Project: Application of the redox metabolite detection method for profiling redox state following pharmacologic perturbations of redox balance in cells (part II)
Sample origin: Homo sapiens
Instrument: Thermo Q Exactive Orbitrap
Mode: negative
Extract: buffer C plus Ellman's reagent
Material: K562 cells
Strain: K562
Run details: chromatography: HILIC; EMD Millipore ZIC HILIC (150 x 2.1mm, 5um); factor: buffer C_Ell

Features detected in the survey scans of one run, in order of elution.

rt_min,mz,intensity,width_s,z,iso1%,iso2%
9.94,392.053,6.0e4,11,-,-,-
9.94,320.063,5.9e4,11,-,-,-
9.94,229.977,5.8e4,9,-,-,-
9.94,503.361,5.7e4,7,-,-,-
9.96,395.969,1.3e5,21,-,-,-
9.96,396.962,9.0e4,10,-,-,-
9.97,368.056,9.4e5,19,1,22,5
9.97,91.022,9.3e5,91,-,-,-
9.97,525.038,7.3e5,12,1,27,-
9.97,675.073,7.2e5,9,1,18,11
9.97,435.079,6.9e5,13,1,21,6
9.97,363.034,4.1e5,14,1,14,-
9.97,114.056,3.3e5,88,-,-,-
9.97,229.012,2.7e5,12,-,-,-
9.97,226.084,2.5e5,14,-,-,-
9.97,459.066,2.0e5,16,1,19,-
9.97,930.089,1.4e5,9,-,-,-
9.97,189.004,1.3e5,15,-,-,-
9.97,199.991,1.2e5,21,-,-,-
9.97,205.529,1.2e5,13,-,-,-
9.97,192.989,1.1e5,9,-,-,-
9.97,160.008,1.1e5,11,-,-,-
9.97,697.055,8.7e4,9,-,-,-
9.97,98.967,8.2e4,48,-,-,-
9.97,287.050,7.7e4,11,-,-,-
9.97,253.002,7.5e4,7,-,-,-
9.97,326.026,7.4e4,9,-,-,-
9.97,319.031,6.0e4,14,-,-,-
9.97,541.002,5.8e4,13,-,-,-
9.99,346.056,3.5e5,21,1,19,-
9.99,251.052,8.5e4,13,-,-,-
10.01,466.003,9.4e4,12,1,12,-
10.01,158.127,8.0e4,45,-,-,-
10.01,620.141,5.9e4,6,-,-,-
10.03,337.056,2.4e5,12,-,-,-
10.03,502.024,9.6e4,20,-,-,-
10.04,428.027,5.3e5,13,1,12,-
10.04,446.034,4.4e5,12,1,15,12
10.04,382.043,2.4e5,8,-,-,-
10.04,88.004,1.9e5,67,-,-,-
10.04,447.992,1.4e5,12,1,20,-
10.04,164.057,1.1e5,24,-,-,-
10.04,275.042,8.1e4,18,-,-,-
10.04,159.030,7.4e4,15,-,-,-
10.04,341.110,7.4e4,16,-,-,-
10.04,274.057,7.0e4,19,-,-,-
10.04,236.037,6.3e4,6,-,-,-
10.04,303.045,6.1e4,6,-,-,-
10.06,386.064,2.7e5,24,-,-,-
10.06,569.128,7.8e4,9,-,-,-
10.06,415.077,6.6e4,14,-,-,-
10.08,714.095,6.7e5,11,1,27,-
10.08,393.095,5.0e5,12,-,-,-
10.08,429.059,2.6e5,12,1,13,-
10.08,274.105,2.5e5,12,-,-,-
10.08,84.009,1.7e5,182,-,-,-
10.08,76.970,1.6e5,52,-,-,-
10.08,637.061,1.5e5,13,1,26,-
10.08,166.015,1.5e5,15,-,-,-
10.08,449.071,1.2e5,10,1,22,-
10.08,698.141,1.1e5,9,1,18,-
10.08,241.218,9.0e4,22,-,-,-
10.08,305.052,8.4e4,10,-,-,-
10.08,542.107,7.3e4,9,-,-,-
10.08,170.997,6.5e4,19,-,-,-
10.08,233.014,6.0e4,8,-,-,-
10.08,593.080,5.7e4,5,-,-,-
10.10,259.023,3.1e5,11,-,-,-
10.10,604.132,3.0e5,9,-,-,-
10.10,261.038,5.9e4,12,-,-,-
10.10,253.033,5.9e4,11,-,-,-
10.12,112.052,9.0e5,9,-,-,-
10.12,632.103,8.8e5,7,1,12,2
10.12,120.981,5.6e5,11,-,-,-
10.12,289.995,4.4e5,9,-,-,-
10.12,130.062,3.7e5,9,-,-,-
10.12,443.048,2.8e5,11,1,8,-
10.12,313.045,2.2e5,11,-,-,-
10.12,211.026,2.2e5,13,-,-,-
10.12,122.025,1.4e5,17,-,-,-
10.12,501.031,1.0e5,6,-,-,-
10.12,402.057,1.0e5,12,-,-,-
10.12,313.129,9.3e4,12,-,-,-
10.12,403.054,8.4e4,10,-,-,-
10.12,102.970,7.6e4,11,-,-,-
10.12,265.986,7.6e4,7,-,-,-
10.12,133.087,6.3e4,11,-,-,-
10.12,159.066,5.8e4,24,-,-,-
10.14,298.070,3.4e5,11,1,12,-
10.14,654.085,1.6e5,9,1,20,-
10.15,88.040,7.8e5,34,-,-,-
10.15,303.036,7.3e5,14,-,-,-
10.15,232.011,7.1e5,13,-,-,-
10.15,176.936,1.4e5,9,-,-,-
10.15,186.953,1.3e5,17,-,-,-
10.15,247.976,1.2e5,11,-,-,-
10.15,231.998,1.1e5,13,-,-,-
10.15,484.075,9.2e4,9,-,-,-
10.15,116.983,9.1e4,15,-,-,-
10.15,203.068,8.0e4,13,-,-,-
10.15,257.982,7.3e4,4,-,-,-
10.15,459.012,6.5e4,6,-,-,-
10.17,323.029,4.7e5,12,-,-,-
10.19,99.009,7.8e5,24,-,-,-
10.19,380.027,4.0e5,9,1,18,-
10.19,839.099,2.2e5,11,-,-,-
10.19,817.115,2.1e5,11,-,-,-
10.19,755.081,1.7e5,15,-,-,-
10.19,283.265,1.6e5,68,-,-,-
10.19,232.946,1.5e5,12,-,-,-
10.19,494.048,1.4e5,11,-,-,-
10.19,591.064,1.4e5,5,-,-,-
10.19,322.045,1.3e5,11,-,-,-
10.19,111.020,1.1e5,15,-,-,-
10.19,789.146,1.0e5,17,-,-,-
10.19,248.957,1.0e5,10,-,-,-
10.19,121.041,8.9e4,41,-,-,-
10.19,563.070,8.3e4,12,-,-,-
10.19,143.072,8.3e4,56,-,-,-
10.19,193.036,8.0e4,15,-,-,-
10.19,465.066,7.8e4,13,-,-,-
10.19,341.005,7.8e4,9,-,-,-
10.19,290.088,6.9e4,11,-,-,-
10.19,151.521,6.2e4,11,-,-,-
10.19,644.025,5.6e4,14,-,-,-
10.21,564.964,5.6e4,11,-,-,-
10.22,101.024,7.0e5,11,-,-,-
10.22,202.072,2.0e5,17,-,-,-
10.22,447.942,1.5e5,6,-,-,-
10.22,377.034,8.6e4,15,2,36,-
10.22,402.010,8.2e4,9,-,-,-
10.22,335.018,8.0e4,13,-,-,-
10.22,197.996,7.3e4,9,-,-,-
10.22,443.036,7.2e4,5,-,-,-
10.22,243.099,6.8e4,12,-,-,-
10.22,709.179,6.8e4,11,-,-,-
10.22,398.956,6.4e4,7,-,-,-
10.22,110.991,6.0e4,28,-,-,-
10.22,212.002,5.8e4,33,-,-,-
10.24,628.060,4.5e5,13,1,22,3
10.26,89.024,6.3e5,19,-,-,-
10.26,377.014,4.7e5,10,-,-,-
10.26,246.968,8.2e4,12,-,-,-
10.26,74.994,8.0e4,37,-,-,-
10.26,432.559,7.6e4,16,-,-,-
10.26,118.041,6.8e4,37,-,-,-
10.26,187.098,6.8e4,58,-,-,-
10.26,673.056,6.8e4,10,1,18,-
10.28,339.993,8.6e4,9,-,-,-
10.30,258.039,4.4e5,11,1,9,-
10.30,112.988,3.5e5,26,-,-,-
10.30,260.024,3.5e5,14,1,11,-
10.30,80.965,2.1e5,33,-,-,-
10.30,233.155,1.9e5,39,1,19,-
10.30,95.980,9.3e4,48,-,-,-
10.30,175.017,8.8e4,17,-,-,-
10.30,154.015,6.9e4,39,-,-,-
10.33,295.886,3.0e5,27,-,-,-
10.33,382.551,2.6e5,9,-,-,-
10.33,297.883,2.6e5,21,-,-,-
10.33,866.131,1.2e5,13,-,-,-
10.33,118.005,1.1e5,43,-,-,-
10.33,443.014,9.4e4,17,-,-,-
10.33,94.993,8.4e4,35,-,-,-
10.33,147.024,7.3e4,11,-,-,-
10.33,171.041,6.7e4,13,-,-,-
10.37,253.050,6.4e5,11,1,8,4
10.37,130.999,1.5e5,24,-,-,-
10.37,191.011,9.3e4,15,-,-,-
10.37,169.099,8.8e4,48,-,-,-
10.37,511.963,8.7e4,16,-,-,-
10.37,233.078,8.6e4,11,-,-,-
10.37,374.087,6.9e4,11,-,-,-
10.37,229.083,6.9e4,11,-,-,-
10.40,99.009,1.0e6,24,-,-,-
10.40,120.013,1.4e5,13,-,-,-
10.40,198.986,8.3e4,63,-,-,-
10.40,152.036,7.1e4,50,-,-,-
10.40,166.996,6.6e4,9,-,-,-
10.40,175.019,6.2e4,9,-,-,-
10.42,419.069,5.7e5,17,1,19,-
10.44,421.040,5.8e5,14,1,13,48
10.44,152.981,3.6e5,17,-,-,-
10.44,347.041,2.6e5,12,1,13,-
10.44,460.901,2.3e5,36,1,17,-
10.44,439.050,2.3e5,13,1,17,42
10.44,425.004,2.3e5,16,-,-,-
10.44,231.028,2.0e5,13,-,-,-
10.44,343.029,1.9e5,11,1,9,-
10.44,260.999,1.7e5,10,-,-,-
10.44,489.994,1.7e5,21,1,13,-
10.44,105.038,1.2e5,11,-,-,-
10.44,504.010,1.1e5,10,-,-,-
10.44,154.999,9.7e4,17,-,-,-
10.44,361.039,9.7e4,12,-,-,-
10.44,295.071,8.1e4,11,-,-,-
10.44,263.097,6.8e4,25,-,-,-
10.44,181.014,6.7e4,35,-,-,-
10.44,137.025,6.1e4,20,-,-,-
10.44,251.017,6.1e4,11,-,-,-
